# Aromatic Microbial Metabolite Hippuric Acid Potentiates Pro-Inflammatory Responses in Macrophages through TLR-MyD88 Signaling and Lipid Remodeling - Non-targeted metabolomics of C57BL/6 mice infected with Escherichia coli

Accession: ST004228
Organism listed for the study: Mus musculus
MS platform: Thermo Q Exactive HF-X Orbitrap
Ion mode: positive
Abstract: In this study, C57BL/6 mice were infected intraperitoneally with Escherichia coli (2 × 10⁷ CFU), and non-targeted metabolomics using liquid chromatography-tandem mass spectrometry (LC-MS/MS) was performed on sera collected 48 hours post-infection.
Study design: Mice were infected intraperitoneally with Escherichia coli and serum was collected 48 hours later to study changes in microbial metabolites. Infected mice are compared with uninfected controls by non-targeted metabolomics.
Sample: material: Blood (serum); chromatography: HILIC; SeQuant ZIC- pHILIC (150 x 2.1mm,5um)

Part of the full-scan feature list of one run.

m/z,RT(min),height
212.090,16.73,4.6e5
462.846,16.73,2.3e5
125.038,16.75,1.6e5
167.144,16.75,1.1e5
616.828,16.77,2.4e5
157.086,16.77,1.1e5
242.918,16.79,1.4e6
227.128,16.79,1.1e5
220.936,16.81,3.0e6
418.882,16.81,9.4e5
440.864,16.81,4.7e5
594.846,16.81,4.2e5
261.121,16.81,2.1e5
149.020,16.81,1.2e5
107.049,16.81,1.1e5
396.900,16.83,1.8e6
594.833,16.83,1.7e5
173.081,16.85,1.2e6
438.856,16.85,2.3e5
301.942,16.85,1.6e5
88.112,16.85,1.6e5
638.810,16.85,1.5e5
202.925,16.85,1.2e5
125.038,16.89,2.1e5
210.134,16.89,1.2e5
106.087,16.90,1.3e5
195.102,16.92,2.0e5
478.849,16.92,1.1e5
217.108,16.94,4.5e6
572.864,16.94,7.3e5
298.913,16.96,1.7e5
212.108,16.96,1.3e5
124.097,16.98,3.8e6
59.061,16.98,1.9e6
195.123,16.98,8.2e5
212.120,16.98,1.8e5
194.003,16.98,1.5e5
105.070,16.98,1.5e5
176.990,16.98,1.2e5
226.181,16.98,1.1e5
187.133,16.98,1.1e5
225.185,16.98,1.1e5
199.988,17.00,2.9e5
171.113,17.02,4.7e6
152.129,17.02,4.0e6
123.085,17.02,3.1e5
99.056,17.04,1.2e5
123.041,17.06,1.7e6
217.998,17.06,1.2e6
239.140,17.08,3.8e6
173.081,17.08,1.2e6
418.870,17.08,1.9e5
420.858,17.08,1.7e5
199.097,17.08,1.3e5
166.108,17.08,1.2e5
392.288,17.08,1.2e5
199.016,17.09,1.1e5
61.040,17.11,1.7e6
86.060,17.11,1.3e6
212.090,17.11,5.7e5
176.978,17.11,1.4e5
125.038,17.13,2.6e5
152.129,17.15,4.1e6
275.913,17.15,1.3e5
251.001,17.15,1.2e5
538.163,17.15,1.1e5
302.976,17.17,3.4e5
172.134,17.19,2.1e6
132.066,17.19,1.4e5
147.102,17.19,1.3e5
92.071,17.19,1.3e5
748.829,17.21,1.9e5
108.045,17.21,1.4e5
196.127,17.21,1.2e5
212.090,17.23,6.1e5
212.120,17.23,1.9e5
596.809,17.23,1.4e5
212.113,17.23,1.2e5
374.918,17.25,2.4e6
550.882,17.25,8.2e5
572.851,17.26,2.4e5
157.086,17.26,1.5e5
128.071,17.26,1.2e5
150.113,17.26,1.1e5
212.072,17.28,1.6e5
194.003,17.30,1.5e5
173.081,17.34,1.2e6
176.968,17.34,3.1e5
125.038,17.34,2.3e5
158.961,17.36,6.6e5
87.056,17.36,1.3e5
194.995,17.36,1.2e5
281.995,17.38,1.9e5
193.993,17.38,1.9e5
104.069,17.38,1.1e5
212.090,17.40,6.9e5
212.091,17.40,5.8e5
200.958,17.40,1.1e5
172.134,17.42,2.3e6
59.061,17.42,1.8e6
120.066,17.42,1.2e5
212.084,17.43,1.4e5
124.097,17.47,4.0e6
61.040,17.47,1.6e6
74.060,17.47,1.2e6
143.071,17.47,1.8e5
190.144,17.47,1.3e5
232.191,17.47,1.3e5
152.129,17.49,3.9e6
129.091,17.49,1.1e6
396.888,17.51,4.6e5
217.180,17.51,2.8e5
726.848,17.51,1.8e5
195.066,17.51,1.2e5
61.040,17.53,1.7e6
173.081,17.55,1.2e6
195.088,17.55,6.4e5
220.183,17.55,3.4e5
125.038,17.55,2.4e5
447.118,17.55,1.2e5
223.064,17.57,1.3e5
176.967,17.59,3.9e5
286.959,17.59,1.1e5
60.081,17.62,1.3e5
200.165,17.62,1.1e5
212.099,17.64,9.6e5
212.105,17.64,2.5e5
212.113,17.64,1.2e5
79.021,17.68,1.5e6
212.090,17.68,6.0e5
162.113,17.68,2.5e5
129.055,17.68,1.4e5
195.138,17.70,1.1e5
59.061,17.76,1.7e6
314.944,17.76,1.6e5
239.139,17.77,4.6e6
61.040,17.77,1.6e6
104.046,17.77,1.3e5
79.021,17.79,1.5e6
196.003,17.79,2.9e5
194.003,17.79,1.6e5
279.960,17.81,1.6e5
212.090,17.83,6.7e5
176.968,17.83,3.3e5
239.107,17.87,2.7e5
212.077,17.87,1.5e5
212.107,17.87,1.4e5
127.076,17.89,6.1e5
193.994,17.89,1.8e5
217.108,17.91,4.2e6
123.041,17.91,1.7e6
59.061,17.93,1.9e6
79.021,17.93,1.4e6
86.060,17.93,1.3e6
171.113,17.94,5.0e6
163.039,17.94,1.3e5
212.114,17.94,1.3e5
210.080,17.96,2.8e5
105.070,17.98,1.5e5
429.089,17.98,1.2e5
171.113,18.02,5.3e6
239.139,18.02,4.6e6
107.071,18.02,1.3e6
212.090,18.02,6.4e5
213.093,18.02,2.5e5
277.200,18.02,1.4e5
176.967,18.04,3.4e5
125.038,18.04,2.7e5
124.041,18.06,2.5e5
172.134,18.08,1.9e6
213.095,18.08,5.8e5
102.055,18.08,1.3e5
130.050,18.10,1.7e5
176.978,18.11,2.4e5
172.134,18.13,2.0e6
157.989,18.13,3.8e5
125.038,18.13,2.3e5
431.909,18.13,1.2e5
212.090,18.15,6.6e5
282.992,18.17,2.1e5
226.108,18.17,1.1e5
411.919,18.21,1.8e5
137.025,18.21,1.3e5
136.062,18.21,1.2e5
218.139,18.21,1.1e5
393.908,18.21,1.1e5
217.108,18.23,4.0e6
195.002,18.23,2.6e5
212.070,18.23,2.5e5
79.021,18.25,1.4e6
259.976,18.27,1.4e5
212.114,18.27,1.3e5
176.968,18.28,3.8e5
416.874,18.28,2.5e5
124.097,18.30,4.0e6
212.091,18.30,6.1e5
61.040,18.32,1.6e6
105.070,18.32,1.3e5
538.163,18.32,1.2e5
252.993,18.34,1.6e5
144.110,18.34,1.4e5
164.165,18.34,1.1e5
204.123,18.36,1.3e5
408.855,18.36,1.2e5
121.065,18.38,1.3e5
217.108,18.40,4.0e6
97.992,18.40,2.6e5
146.118,18.40,2.1e5
105.070,18.40,1.2e5
552.846,18.42,3.8e5
315.942,18.42,2.9e5
194.004,18.42,1.7e5
204.160,18.42,1.2e5
125.038,18.44,2.7e5
255.945,18.44,1.9e5
58.065,18.44,1.4e5
114.055,18.44,1.1e5
104.072,18.45,1.9e5
214.102,18.45,1.6e5
88.112,18.45,1.3e5
59.061,18.47,1.7e6
158.961,18.47,7.2e5
256.191,18.47,1.9e5
415.932,18.49,2.9e5
100.040,18.49,1.5e5
199.097,18.49,1.2e5
90.055,18.49,1.1e5
226.181,18.49,1.1e5
257.978,18.51,8.1e5
212.102,18.51,6.8e5
212.071,18.51,2.1e5
97.029,18.53,1.1e5
215.095,18.55,2.8e5
212.121,18.55,2.2e5
176.991,18.55,1.3e5
81.017,18.55,1.1e5
212.090,18.57,7.4e5
164.067,18.57,5.3e5
196.081,18.57,3.9e5
398.876,18.57,2.8e5
393.921,18.57,2.3e5
193.993,18.57,1.9e5
124.097,18.59,3.9e6
704.864,18.59,2.4e5
212.113,18.59,1.5e5
212.077,18.59,1.3e5
394.892,18.61,3.9e5
99.081,18.61,3.0e5
369.962,18.61,3.0e5
141.051,18.61,2.9e5
236.938,18.61,2.3e5
253.965,18.61,2.2e5
236.951,18.61,1.8e5
446.120,18.61,1.5e5
176.953,18.61,1.2e5
117.960,18.61,1.1e5
574.827,18.62,2.3e5
60.056,18.62,1.9e5
242.158,18.62,1.3e5
74.060,18.64,1.1e6
212.091,18.64,6.9e5
259.967,18.64,6.1e5
176.968,18.64,4.4e5
166.047,18.64,1.1e5
214.091,18.66,3.8e6
123.041,18.66,2.0e6
195.123,18.66,6.3e5
95.997,18.66,1.4e5
176.952,18.66,1.3e5
392.916,18.68,2.6e5
376.894,18.70,5.7e5
374.905,18.70,5.5e5
354.940,18.70,2.3e5
212.121,18.70,2.0e5
257.949,18.70,2.0e5
176.991,18.70,1.2e5
409.853,18.70,1.1e5
104.107,18.72,4.5e5
168.069,18.72,2.7e5
273.918,18.72,1.5e5
410.947,18.72,1.2e5
193.994,18.74,1.6e5
116.962,18.74,1.4e5
139.018,18.76,2.9e5
280.994,18.78,1.4e6
79.021,18.78,1.4e6
141.128,18.78,1.2e5
239.139,18.79,5.2e6
198.954,18.79,4.3e6
552.858,18.79,4.0e5
574.840,18.79,1.8e5
371.102,18.79,1.7e5
88.040,18.79,1.1e5
528.900,18.81,1.0e6
53.023,18.81,8.4e5
53.024,18.81,6.1e5
290.944,18.81,1.7e5
726.832,18.81,1.5e5
728.823,18.81,1.3e5
178.976,18.83,5.2e5
353.939,18.83,2.9e5
300.646,18.83,2.7e5
173.129,18.83,2.1e5
123.041,18.85,2.0e6
235.967,18.85,1.7e6
239.968,18.85,6.3e5
550.869,18.85,4.8e5
115.964,18.85,2.7e5
125.038,18.85,2.7e5
160.134,18.85,2.7e5
82.014,18.85,1.9e5
120.024,18.87,2.0e5
158.961,18.89,6.3e5
296.972,18.93,1.3e5
176.092,18.93,1.2e5
119.040,18.95,6.2e5
100.025,18.95,2.3e5
58.065,18.95,1.1e5
143.040,18.97,5.1e5
165.068,18.97,1.1e5
212.091,18.98,5.1e5
197.017,18.98,1.3e5
125.038,19.00,2.7e5
158.986,19.00,2.5e5
118.123,19.00,1.2e5
124.044,19.00,1.1e5
156.991,19.04,7.5e5
212.102,19.04,4.7e5
122.007,19.04,2.3e5
250.051,19.04,1.8e5
120.973,19.06,1.8e5
254.949,19.10,3.0e5
69.070,19.10,1.8e5
406.223,19.12,1.7e5
438.856,19.12,1.5e5
374.895,19.12,1.3e5
414.888,19.14,1.4e5
313.191,19.16,2.2e5
264.899,19.16,1.3e5
220.936,19.17,1.3e6
298.275,19.17,4.4e5
292.285,19.17,2.1e5
217.159,19.17,1.4e5
295.247,19.17,1.3e5
312.254,19.17,1.3e5
112.120,19.17,1.2e5
281.248,19.17,1.1e5
279.252,19.19,2.6e5
258.920,19.19,1.5e5
236.910,19.19,1.4e5
203.107,19.19,1.2e5
436.869,19.19,1.2e5
212.099,19.21,8.7e5
212.103,19.21,3.0e5
418.882,19.21,2.0e5
284.222,19.21,1.2e5
276.931,19.23,4.6e5
301.942,19.23,1.5e5
228.196,19.25,2.9e6
161.096,19.25,8.8e5
294.243,19.25,7.5e5
234.186,19.25,6.4e5
296.259,19.25,6.2e5
220.134,19.25,5.4e5
212.165,19.25,5.4e5
278.212,19.25,4.7e5
222.149,19.25,4.6e5
267.172,19.25,4.5e5
200.165,19.25,4.4e5
98.060,19.25,3.2e5
158.118,19.25,3.1e5
207.175,19.25,2.7e5
310.202,19.25,2.6e5
193.159,19.25,2.5e5
261.222,19.25,2.4e5
287.222,19.25,2.1e5
259.170,19.25,1.9e5
271.976,19.25,1.9e5
83.086,19.25,1.9e5
294.207,19.25,1.8e5
310.238,19.25,1.7e5
316.285,19.25,1.7e5
194.154,19.25,1.6e5
283.264,19.25,1.6e5
233.190,19.25,1.6e5
336.181,19.25,1.6e5
290.269,19.25,1.5e5
163.112,19.25,1.5e5
201.160,19.25,1.4e5
214.217,19.25,1.4e5
169.134,19.25,1.4e5
170.154,19.25,1.3e5
183.175,19.25,1.3e5
161.133,19.25,1.2e5
264.254,19.25,1.1e5
184.170,19.25,1.1e5
311.270,19.25,1.1e5
182.118,19.25,1.1e5
282.280,19.27,4.6e6
419.316,19.27,4.1e6
